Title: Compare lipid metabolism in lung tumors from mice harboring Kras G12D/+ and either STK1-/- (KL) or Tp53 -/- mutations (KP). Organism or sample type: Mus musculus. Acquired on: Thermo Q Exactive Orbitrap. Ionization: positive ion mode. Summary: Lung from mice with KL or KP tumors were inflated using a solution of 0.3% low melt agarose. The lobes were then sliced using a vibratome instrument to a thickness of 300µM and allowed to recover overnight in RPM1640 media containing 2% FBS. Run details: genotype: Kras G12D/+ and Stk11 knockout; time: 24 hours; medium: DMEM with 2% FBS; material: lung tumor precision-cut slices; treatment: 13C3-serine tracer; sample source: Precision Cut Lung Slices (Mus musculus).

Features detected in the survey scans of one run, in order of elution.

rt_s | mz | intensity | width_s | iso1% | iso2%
87 | 350.015 | 1.6e6 | 7 | 10 | 1
87 | 355.011 | 6.8e5 | 7 | 11 | 54
88 | 349.018 | 7.6e5 | 7 | - | -
89 | 315.080 | 1.5e6 | 7 | 11 | -
89 | 346.998 | 1.2e6 | 4 | 7 | 39
89 | 348.070 | 6.7e5 | 6 | 36 | 27
90 | 345.087 | 9.0e5 | 9 | 21 | -
90 | 262.981 | 6.9e5 | 7 | 6 | -
92 | 371.997 | 7.1e5 | 8 | - | -
96 | 428.699 | 2.0e6 | 12 | - | -
97 | 268.104 | 3.2e6 | 10 | - | -
97 | 314.779 | 2.8e6 | 12 | - | -
97 | 316.776 | 2.0e6 | 12 | - | -
97 | 494.646 | 9.6e5 | 10 | - | -
97 | 258.817 | 3.6e6 | 13 | - | -
97 | 488.655 | 3.4e6 | 10 | - | -
97 | 492.649 | 2.4e6 | 10 | - | -
97 | 376.732 | 1.4e6 | 12 | - | -
97 | 260.815 | 8.0e5 | 12 | - | -
97 | 318.773 | 6.1e5 | 11 | - | -
98 | 256.821 | 7.0e6 | 14 | - | -
98 | 254.824 | 4.5e6 | 15 | - | -
98 | 490.652 | 3.7e6 | 9 | - | -
98 | 374.735 | 3.5e6 | 11 | - | -
98 | 434.690 | 2.5e6 | 10 | - | -
98 | 546.613 | 2.2e6 | 10 | - | -
98 | 312.782 | 1.9e6 | 10 | - | -
98 | 604.572 | 1.6e6 | 9 | - | -
98 | 666.524 | 1.0e6 | 11 | - | -
98 | 270.110 | 8.9e5 | 10 | - | -
98 | 430.696 | 4.9e6 | 10 | - | -
98 | 432.693 | 4.6e6 | 10 | - | -
98 | 372.738 | 4.3e6 | 11 | - | -
98 | 606.569 | 2.2e6 | 10 | - | -
98 | 370.740 | 2.1e6 | 13 | - | -
98 | 486.658 | 1.3e6 | 11 | - | -
98 | 664.527 | 1.1e6 | 10 | - | -
98 | 269.106 | 9.2e5 | 11 | - | -
98 | 436.687 | 8.1e5 | 8 | - | -
98 | 668.521 | 6.6e5 | 9 | - | -
